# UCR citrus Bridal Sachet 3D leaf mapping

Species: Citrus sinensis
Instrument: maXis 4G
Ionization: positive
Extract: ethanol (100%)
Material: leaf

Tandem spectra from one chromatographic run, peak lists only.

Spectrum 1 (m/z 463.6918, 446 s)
dominant, 70-100% | 130.0489, 463.6899
major, 30-70% | 84.0433
minor, 10-30% | 102.0561, 177.0300, 273.1046, 282.1060, 335.2571, 399.1682, 426.1818, 426.6793, 445.2055, 447.6719, 448.1720, 455.6830, 460.2248
trace, 0-10% | 117.0584, 131.0535, 147.0795, 327.9073, 370.0327, 373.0074, 378.8472, 402.1629, 443.1594, 455.1708, 459.2203, 459.2587

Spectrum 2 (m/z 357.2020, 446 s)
dominant, 70-100% | 357.2017
minor, 10-30% | 107.0827, 191.0049, 205.0880, 227.1292, 286.0466, 335.9408
trace, 0-10% | 80.0591, 86.0442, 121.0673, 148.8986, 165.0923, 191.0202, 217.1409, 221.1227, 229.1253, 287.0537, 293.1920, 350.7853

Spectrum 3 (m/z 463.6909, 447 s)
dominant, 70-100% | 463.6892
major, 30-70% | 130.0487
minor, 10-30% | 84.0442, 243.0413, 273.1033, 296.8173, 335.2624, 383.1491, 426.1755, 426.6731, 432.1670, 447.6846, 455.1723, 459.2126
trace, 0-10% | 133.0523, 226.1491, 252.0990, 258.0214, 277.2070, 282.1052, 348.1406, 395.1373, 399.6845, 411.2150, 434.6731, 449.3579, 455.0815, 461.2498

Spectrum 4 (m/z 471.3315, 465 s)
dominant, 70-100% | 359.2064
major, 30-70% | 121.0623, 130.0466, 133.0837, 165.0916, 233.1866, 277.2115
minor, 10-30% | 91.0567, 119.0505, 166.0890, 200.1266, 209.1259, 234.0264, 253.1419, 255.1438, 265.1666, 271.1216, 272.9342, 275.1633, 278.2145, 289.0424, 360.2098, 382.1055, 408.1498, 408.7450, 424.2224, 429.2617, 451.0387

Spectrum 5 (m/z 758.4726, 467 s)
dominant, 70-100% | 758.4734
trace, 0-10% | 133.0831, 143.1147, 161.1348, 177.1161, 200.0955, 220.9326, 233.0908, 241.1932, 259.2003, 260.2018, 281.1956, 287.1445, 299.1699, 328.8433, 333.2372, 387.2136, 465.2048, 523.2695, 535.2852, 539.3589, 540.3489, 540.3842, 541.3893, 557.3987, 754.5220, 755.5188, 756.4230

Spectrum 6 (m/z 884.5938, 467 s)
dominant, 70-100% | 884.5988
minor, 10-30% | 133.0830, 171.0611, 233.1873, 243.1173, 277.2093, 376.9964
trace, 0-10% | 89.0528, 131.0741, 147.0829, 174.0980, 180.1095, 221.1307, 231.1729, 342.7044, 433.0906, 453.2564, 481.1763, 530.1274, 551.2958, 573.3757, 667.2892, 724.8097, 800.2095, 805.3678, 816.2057, 867.5770, 880.9964

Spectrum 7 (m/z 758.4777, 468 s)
dominant, 70-100% | 758.4744
trace, 0-10% | 118.9749, 163.1092, 165.0842, 169.0849, 171.0626, 185.1624, 199.0886, 215.0788, 259.1209, 261.2129, 271.1439, 278.2231, 301.1619, 324.1617, 331.1685, 463.2582, 516.6142, 523.2672, 541.3975, 626.9860, 677.3751, 685.3876, 686.3843, 717.4089, 747.2399, 754.5062, 755.5262

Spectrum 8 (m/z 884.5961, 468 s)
dominant, 70-100% | 884.5927
minor, 10-30% | 133.0834, 163.1095, 177.1114, 233.1909
trace, 0-10% | 87.0382, 89.0564, 121.0645, 154.0968, 178.1196, 232.2040, 233.1221, 234.1867, 277.2130, 287.1609, 313.2703, 376.0202, 377.2358, 421.2419, 449.1096, 456.3789, 529.1281, 543.3872, 605.8795, 640.6133, 659.0627, 736.4923, 867.5883

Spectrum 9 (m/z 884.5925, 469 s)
dominant, 70-100% | 884.5937
minor, 10-30% | 89.0584, 209.1267, 277.2101, 867.5986
trace, 0-10% | 133.0836, 135.1151, 165.0904, 233.1828, 244.1749, 301.1628, 313.2861, 347.1503, 443.2431, 474.0099, 493.8421, 525.2607, 579.3961, 639.4120, 645.4038, 655.7187, 701.2994, 704.7858, 803.3589, 868.5125, 868.6028, 881.2288, 881.5875

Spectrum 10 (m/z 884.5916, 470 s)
dominant, 70-100% | 884.5971
minor, 10-30% | 90.0643, 121.0621, 165.1339, 179.1344, 181.1398, 233.1934, 269.1682, 277.2187, 299.0533, 349.2357, 381.0688, 558.3947, 867.5422, 868.5579
trace, 0-10% | 190.1230, 221.8609, 225.0786, 313.2582, 317.1318, 341.2518, 359.1987, 444.1855, 485.3007, 539.3909, 613.6552, 689.3968, 704.6658

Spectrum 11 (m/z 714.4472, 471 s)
dominant, 70-100% | 714.4484
trace, 0-10% | 171.0522, 172.0645, 183.0937, 191.1161, 215.0887, 227.1311, 233.1767, 246.1066, 257.1900, 260.0733, 315.1702, 334.8630, 347.1707, 361.2419, 377.2319, 444.8251, 463.2644, 480.2489, 507.2795, 583.0771, 598.2249, 599.5270, 641.3442, 642.4466, 643.3609, 710.5077, 711.4992

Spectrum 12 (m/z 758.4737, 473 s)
dominant, 70-100% | 758.4764
trace, 0-10% | 112.0844, 177.0514, 199.0902, 208.9967, 225.8878, 230.1172, 246.0971, 257.1345, 287.1497, 289.1407, 302.1447, 331.1347, 353.0938, 359.0134, 361.2206, 391.1927, 423.1917, 435.2094, 463.2288, 479.2392, 507.2785, 523.2775, 552.3127, 685.3698, 752.7397, 754.5339, 755.5275

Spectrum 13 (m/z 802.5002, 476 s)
dominant, 70-100% | 802.5027
trace, 0-10% | 86.0680, 89.0572, 121.0597, 127.0331, 183.1105, 199.0808, 206.1630, 211.1296, 212.9976, 233.1841, 278.2237, 317.1579, 375.2035, 403.2388, 405.2826, 463.2632, 479.8227, 491.2405, 524.2687, 567.3097, 595.2958, 595.3484, 643.5840, 657.4488, 723.8896, 781.5244, 798.5359

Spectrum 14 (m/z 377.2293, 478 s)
dominant, 70-100% | 377.2241
major, 30-70% | 291.1511
minor, 10-30% | 89.0496, 110.0339, 142.0218, 188.0797, 209.1147, 229.0725, 239.1036, 299.0527, 354.0604, 361.0305
trace, 0-10% | 185.0689, 199.1291, 217.1144, 249.1394, 254.2465, 267.2665, 272.9652, 275.1927, 294.1433, 298.0507, 301.0446, 307.0881, 309.8241, 348.1301, 360.0874, 369.1958

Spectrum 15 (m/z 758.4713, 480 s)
dominant, 70-100% | 758.4742
trace, 0-10% | 89.0568, 130.9974, 155.0668, 165.0850, 171.0614, 200.0981, 213.1383, 232.0901, 234.1984, 243.1238, 262.1053, 271.1396, 288.1315, 289.1408, 303.1384, 331.1692, 403.7115, 419.2250, 436.2521, 463.2555, 479.2462, 547.4030, 754.5230, 755.4315, 755.5042, 755.5515, 756.8460

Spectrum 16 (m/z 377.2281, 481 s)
dominant, 70-100% | 377.2234
major, 30-70% | 291.1548
minor, 10-30% | 93.0693, 189.0832, 209.1131, 240.1173, 249.1415
trace, 0-10% | 101.0470, 142.0224, 169.0320, 177.0903, 232.9276, 239.0047, 239.1488, 262.1594, 270.1120, 273.1462, 292.1311, 360.0757, 375.2246

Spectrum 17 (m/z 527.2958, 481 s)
dominant, 70-100% | 527.2982
minor, 10-30% | 121.0633, 233.1873, 247.1284, 277.2130, 303.1411, 303.1617, 515.3585
trace, 0-10% | 89.0577, 129.0676, 133.0847, 149.0854, 159.1183, 165.0928, 191.1026, 199.1216, 217.1236, 248.1314, 321.2318, 328.0278, 350.2091, 360.9994, 361.1986, 400.8289, 417.1394, 491.0070, 495.2798, 525.2867

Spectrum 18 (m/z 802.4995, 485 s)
dominant, 70-100% | 802.5018
minor, 10-30% | 798.5545
trace, 0-10% | 133.0835, 157.0382, 213.0952, 213.1636, 216.0899, 221.1344, 232.0885, 246.1069, 270.1003, 271.1620, 277.2161, 289.1680, 303.1396, 309.2514, 320.1324, 347.1294, 347.1558, 375.1956, 410.1582, 456.2815, 490.3255, 521.3453, 551.3076, 579.2279, 729.4068, 738.8683

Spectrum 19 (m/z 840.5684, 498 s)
dominant, 70-100% | 840.5748
minor, 10-30% | 233.1924, 277.2133, 543.3727
trace, 0-10% | 89.0596, 107.0457, 117.0729, 121.0483, 129.0673, 149.0974, 155.0714, 159.1116, 163.1138, 165.0905, 177.1240, 189.1211, 219.1402, 231.1812, 234.1843, 246.9654, 255.1521, 259.2010, 277.2381, 278.2057, 281.1917, 307.1703, 607.4412, 673.3921

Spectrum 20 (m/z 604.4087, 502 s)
dominant, 70-100% | 133.0817, 604.4045
major, 30-70% | 89.0595, 233.1895, 277.2166
minor, 10-30% | 143.1191, 165.0888, 205.1018, 221.1367, 234.1889, 265.9663, 273.1505, 278.2164, 321.2428, 327.2083, 383.2743, 483.2415, 491.2824, 559.3811, 575.7174, 601.3626
trace, 0-10% | 87.0422, 123.1161, 134.0854, 189.0411, 199.1393, 249.1588, 602.4741

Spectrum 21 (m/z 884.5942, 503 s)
dominant, 70-100% | 884.5935
minor, 10-30% | 121.0646, 204.0278, 233.1846, 421.9485
trace, 0-10% | 133.0861, 134.0277, 148.0019, 149.1316, 163.1039, 177.1145, 184.0842, 209.1150, 210.1295, 235.1225, 265.1629, 275.1921, 277.2305, 301.1670, 312.1207, 399.1291, 431.2435, 541.3686, 583.3060, 590.2848, 818.7071, 837.4372, 867.5907

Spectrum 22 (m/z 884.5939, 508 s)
dominant, 70-100% | 884.5935
minor, 10-30% | 133.0883, 208.1436, 233.1911, 277.2128, 305.0742, 359.0220, 489.1639, 541.3774
trace, 0-10% | 81.0201, 124.0779, 161.1289, 177.1060, 234.1840, 247.2150, 316.1727, 325.9996, 335.2570, 364.0484, 370.1336, 380.1422, 393.3144, 435.0611, 503.3740, 526.1194, 526.6579, 687.2531, 818.8772

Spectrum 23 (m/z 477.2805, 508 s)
dominant, 70-100% | 477.2784
major, 30-70% | 474.3519
minor, 10-30% | 475.2591, 475.3014, 475.3429
trace, 0-10% | 115.0533, 172.1216, 173.1185, 199.1301, 247.0622, 259.0991, 275.1229, 277.0637, 283.1252, 285.0834, 290.8721, 323.2565, 326.9572, 329.1158, 358.6526, 366.1683, 393.2090, 429.3044, 430.1593, 430.2181, 433.7428, 443.3371, 467.7913

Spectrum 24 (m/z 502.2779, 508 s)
dominant, 70-100% | 502.2806
major, 30-70% | 367.1863, 368.1980, 500.2967
minor, 10-30% | 84.0914, 133.0842, 137.1308, 179.0663, 193.1177, 205.0912, 209.1235, 212.1042, 219.0068, 221.1411, 225.0598, 228.0537, 259.1435, 287.1205, 290.0192, 313.2803, 335.2257, 359.0729, 365.1776, 373.1815, 374.1597, 391.1890, 458.0576, 485.3616

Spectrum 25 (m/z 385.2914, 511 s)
dominant, 70-100% | 385.2902
minor, 10-30% | 165.0854, 209.1028, 271.0978, 271.1451, 272.1570
trace, 0-10% | 161.0621, 167.0802, 177.0521, 177.1101, 183.1110, 189.0417, 190.9958, 205.0420, 207.0510, 261.0766, 262.1945, 281.1020, 310.9420, 321.1087, 330.1401, 343.0402, 347.1877, 351.1257, 367.1759

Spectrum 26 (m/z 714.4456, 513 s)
dominant, 70-100% | 714.4487
trace, 0-10% | 91.0520, 95.0880, 137.1312, 139.0739, 171.0608, 199.0865, 243.0896, 243.1179, 259.1165, 271.1696, 287.1386, 315.9404, 331.2086, 359.2084, 435.2133, 436.2327, 439.0511, 463.2727, 507.2780, 600.6827, 641.3515, 695.7758, 710.4134, 710.4966, 711.3945, 711.4942, 712.5059

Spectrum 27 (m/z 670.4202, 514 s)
dominant, 70-100% | 670.4241
trace, 0-10% | 89.0569, 133.0899, 155.0589, 183.0904, 187.9997, 199.0982, 218.0965, 245.1286, 246.1034, 271.1509, 277.0945, 299.1743, 309.1895, 322.0497, 331.1710, 332.1617, 355.1682, 393.2664, 419.2273, 435.2287, 436.2306, 495.1838, 505.3282, 505.4567, 604.4321, 647.7425, 667.3433

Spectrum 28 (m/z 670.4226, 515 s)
dominant, 70-100% | 670.4219
trace, 0-10% | 89.0604, 99.0788, 155.0618, 171.0632, 183.1001, 199.0914, 207.1331, 229.1026, 257.1393, 277.2130, 287.1447, 290.9160, 329.2084, 331.1862, 365.1390, 391.2421, 419.2177, 433.8523, 534.2192, 535.2150, 616.2551, 626.9424, 667.4251, 667.4705, 668.1400, 668.2435, 668.3375

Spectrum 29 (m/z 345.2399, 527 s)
dominant, 70-100% | 345.2406
major, 30-70% | 343.1922
minor, 10-30% | 343.7048
trace, 0-10% | 116.9846, 143.0191, 207.0524, 251.0746, 284.2429, 293.2044, 320.9242, 327.1691, 327.1999, 342.1265

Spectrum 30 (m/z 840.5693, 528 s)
dominant, 70-100% | 840.5722
trace, 0-10% | 89.0595, 93.0705, 131.0685, 147.0860, 149.0977, 175.1060, 177.0032, 233.1929, 235.1917, 237.1375, 243.0351, 243.0898, 243.2025, 247.1735, 277.2111, 281.1055, 315.1823, 346.1346, 376.1995, 479.2591, 498.7550, 505.1996, 713.4490, 823.5299, 824.5678, 827.2198, 832.7490

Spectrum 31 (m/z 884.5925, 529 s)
dominant, 70-100% | 884.5945
minor, 10-30% | 121.0721, 146.1052, 147.0799, 163.1100, 177.1084, 234.1920, 277.2129, 314.2715, 361.2589, 476.8734, 521.5080, 713.4504, 733.3447, 761.4675, 844.5641, 867.5762, 868.5953, 882.4614
trace, 0-10% | 133.0845, 245.7871, 258.1904, 321.2487, 335.2570, 463.2577, 686.8754, 694.9372, 773.4151

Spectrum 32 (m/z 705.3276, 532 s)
dominant, 70-100% | 608.2610
major, 30-70% | 233.1897, 277.2148, 609.2695
minor, 10-30% | 89.0605, 147.0811, 475.2126, 535.2346, 562.2690, 610.2756, 617.2897, 691.4673
trace, 0-10% | 133.0836, 165.0898, 177.1092, 234.1979, 265.1805, 360.1013, 433.2074, 447.6647, 448.2188, 451.2311, 455.1752, 492.2108, 536.2305, 579.3297, 580.2757, 702.4158

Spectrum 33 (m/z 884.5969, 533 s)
dominant, 70-100% | 884.6040
minor, 10-30% | 133.0818, 135.0467, 233.1903, 277.2223, 467.4001, 507.4017, 693.4020
trace, 0-10% | 89.0601, 90.0629, 95.0479, 146.1014, 165.0779, 175.0916, 233.1659, 239.2176, 259.1694, 268.1646, 287.1394, 291.1863, 389.2125, 467.2152, 547.2109, 566.1808, 605.0562, 718.3405, 838.0710, 841.0034

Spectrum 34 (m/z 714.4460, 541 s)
dominant, 70-100% | 714.4443
trace, 0-10% | 133.0842, 163.1161, 171.0676, 178.1250, 188.0655, 200.0784, 200.1088, 215.0791, 216.1028, 365.1671, 379.1634, 405.2778, 461.2137, 461.2472, 479.2533, 505.3472, 543.7742, 629.3650, 641.3402, 655.1733, 655.3139, 695.1870, 710.5036, 711.4915, 711.5322, 712.4496, 712.4821

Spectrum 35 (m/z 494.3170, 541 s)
dominant, 70-100% | 494.3137
trace, 0-10% | 86.0959, 118.0784, 121.0678, 128.0263, 133.0898, 135.1233, 166.0195, 166.0873, 187.1510, 196.8960, 215.0639, 219.1313, 221.1471, 229.2104, 233.1908, 243.1318, 260.1098, 301.0980, 303.1832, 309.2028, 349.1709, 364.1726, 371.3032, 430.7751, 431.2523, 489.8063, 491.3585

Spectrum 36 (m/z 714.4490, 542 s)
dominant, 70-100% | 714.4440
trace, 0-10% | 84.0808, 133.0861, 175.1026, 184.1173, 199.0957, 211.1879, 228.1241, 233.1821, 254.1414, 273.1303, 277.2070, 347.1652, 367.1452, 379.1603, 389.2264, 445.2050, 454.1903, 487.0594, 520.3428, 587.3719, 629.3682, 642.3380, 665.3348, 710.4943, 711.4152, 711.5005, 712.5081

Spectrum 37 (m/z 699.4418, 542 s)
dominant, 70-100% | 699.4431
major, 30-70% | 697.4111
minor, 10-30% | 182.1270, 333.2073, 348.1924, 389.2231, 391.2148, 461.1945, 475.2109, 533.2177, 534.2983, 608.2570, 640.1590
trace, 0-10% | 109.1004, 210.1147, 240.1106, 253.1856, 259.1269, 284.2520, 297.1367, 313.2693, 335.2173, 465.8039, 474.2170, 488.7627, 498.2132, 510.2598, 697.5854

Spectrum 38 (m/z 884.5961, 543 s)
dominant, 70-100% | 884.5974
minor, 10-30% | 233.1861, 277.2132
trace, 0-10% | 90.0588, 131.0612, 133.0795, 171.0613, 191.1068, 199.0427, 259.0895, 261.2076, 281.1478, 309.1849, 313.2573, 438.3059, 509.2845, 551.2787, 559.3128, 567.2952, 595.3249, 720.4684, 736.4653, 744.2756, 794.2584, 843.9850, 869.6029, 877.6116, 881.4760

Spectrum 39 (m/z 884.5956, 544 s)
dominant, 70-100% | 884.5971
minor, 10-30% | 133.0855, 150.0646, 177.1134, 233.1917
trace, 0-10% | 93.0688, 121.0646, 147.1177, 149.0979, 220.0789, 231.1762, 277.2165, 280.2164, 343.2026, 351.2513, 353.2709, 430.7751, 531.2750, 535.6584, 557.4501, 608.2454, 633.2111, 682.7879, 689.7555, 707.2465, 726.3431, 791.2106, 802.5002

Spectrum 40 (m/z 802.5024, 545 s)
dominant, 70-100% | 802.5051
minor, 10-30% | 798.5562
trace, 0-10% | 91.0630, 151.0958, 155.9810, 199.0941, 271.1420, 276.1460, 290.8937, 292.1195, 301.0955, 336.2634, 348.1686, 368.2637, 396.0732, 463.2473, 531.3519, 551.3287, 590.0565, 669.1931, 679.1754, 729.3938, 731.4414, 762.1713, 798.6175, 798.9348, 799.5490, 800.3309

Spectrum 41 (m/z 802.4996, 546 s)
dominant, 70-100% | 802.4997
minor, 10-30% | 798.5492
trace, 0-10% | 139.0720, 171.0545, 173.1113, 185.0725, 188.0614, 199.0995, 209.1096, 217.0751, 232.0942, 262.0968, 271.1521, 278.2214, 319.1551, 347.1590, 353.6705, 413.2116, 463.2521, 464.2487, 526.2748, 547.1537, 551.2874, 729.3990, 742.2250, 782.5338, 799.4645, 799.5528

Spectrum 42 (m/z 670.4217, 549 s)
dominant, 70-100% | 670.4222
trace, 0-10% | 80.9373, 119.0806, 209.1129, 211.1253, 220.1225, 243.1159, 246.1210, 271.1556, 321.2455, 331.1715, 342.0567, 384.0914, 387.2877, 423.2034, 522.1777, 528.9762, 531.0725, 537.3516, 541.6090, 597.3151, 625.3713, 630.2916, 633.3105, 649.4656, 650.4556, 666.4595, 667.4366

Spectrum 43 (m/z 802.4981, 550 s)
dominant, 70-100% | 802.4968
minor, 10-30% | 798.5486
trace, 0-10% | 89.0614, 165.0866, 171.0605, 199.0915, 209.1156, 215.0953, 277.2150, 287.1430, 310.1936, 420.2215, 468.0922, 478.8727, 525.5859, 551.2728, 551.3208, 601.7206, 611.4441, 669.5468, 729.4174, 730.4084, 771.9929, 773.2826, 781.5332, 782.5229, 799.5276, 799.5762

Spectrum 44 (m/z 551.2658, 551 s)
dominant, 70-100% | 551.2646
major, 30-70% | 549.2509
minor, 10-30% | 521.2556
trace, 0-10% | 166.0909, 169.0182, 179.1039, 209.1088, 225.0722, 237.1420, 243.1484, 243.2096, 261.0483, 404.2711, 406.2075, 433.2003, 434.1856, 435.2150, 447.1776, 462.1924, 463.2169, 469.8079, 496.2747, 509.3012, 517.5387, 533.2410, 534.2919, 548.3304, 549.3442

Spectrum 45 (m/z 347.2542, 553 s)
dominant, 70-100% | 347.2555
trace, 0-10% | 81.0238, 146.9987, 151.1173, 242.1092, 287.1838, 288.9445, 313.2614, 321.1191, 331.2149

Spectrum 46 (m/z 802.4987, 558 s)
dominant, 70-100% | 802.4976
minor, 10-30% | 798.5544
trace, 0-10% | 98.9829, 171.0620, 177.1107, 199.0872, 210.1375, 231.1730, 234.1879, 235.1164, 271.1394, 314.2762, 347.2295, 367.2493, 391.2275, 431.2382, 447.3755, 463.2452, 463.7382, 464.2473, 479.2394, 496.1344, 669.8762, 733.7323, 763.1865, 782.5392, 797.8004, 800.2305

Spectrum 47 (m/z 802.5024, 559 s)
dominant, 70-100% | 802.5070
minor, 10-30% | 798.5295
trace, 0-10% | 133.0853, 173.0393, 188.0547, 200.1020, 219.0489, 245.1074, 257.1225, 279.2193, 318.1903, 342.8223, 375.1993, 407.1633, 463.2506, 479.2465, 543.1205, 547.2372, 567.2980, 575.3945, 620.4874, 706.1172, 715.0620, 729.3803, 743.4124, 748.4608, 798.8661, 799.5606

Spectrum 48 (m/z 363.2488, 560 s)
dominant, 70-100% | 361.2286
major, 30-70% | 275.1545, 363.2437
minor, 10-30% | 89.0570, 94.0484, 227.1038, 227.1328, 241.1912, 318.2423, 360.3561, 361.6992
trace, 0-10% | 158.8844, 163.1094, 198.1437, 206.9620, 215.1711, 217.1493, 234.1353, 249.1057, 251.0670, 275.1873, 277.1029, 278.2106, 305.0795, 306.2615, 317.1233, 346.2446, 347.1787

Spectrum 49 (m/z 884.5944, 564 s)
dominant, 70-100% | 884.5972
major, 30-70% | 233.1941
minor, 10-30% | 89.0591, 121.0619, 133.0881, 145.0992, 147.0733, 171.1273, 178.9766, 191.0771, 220.0901, 227.1238, 241.0741, 278.2232, 281.1757, 282.1752, 283.0229, 313.2560, 314.2702, 405.1471, 520.4103, 627.2558, 659.3546, 661.3503, 721.4656, 829.4517, 882.4756, 882.6168

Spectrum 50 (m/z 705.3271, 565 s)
dominant, 70-100% | 608.2639
major, 30-70% | 609.2657
minor, 10-30% | 133.0856, 233.1879, 277.2115, 475.2032, 535.2334, 536.2390, 691.4800
trace, 0-10% | 87.0410, 89.0603, 147.0768, 209.1157, 259.2041, 278.2209, 389.1674, 433.1924, 447.2248, 476.2149, 503.2011, 521.2302, 548.2306, 549.2550, 607.2701, 610.2685, 692.4651, 693.4820, 703.4835

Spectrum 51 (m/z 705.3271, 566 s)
dominant, 70-100% | 608.2595
major, 30-70% | 89.0584, 233.1903, 277.2177, 609.2652, 691.4648
minor, 10-30% | 133.0854, 150.0690, 177.1080, 278.2234, 418.1716, 475.2038, 535.2419, 692.4684, 703.4568
trace, 0-10% | 121.0646, 134.0887, 149.1313, 159.1160, 303.2334, 343.9446, 419.2223, 446.2518, 459.2187, 497.3976, 607.2570, 693.4578, 703.4966
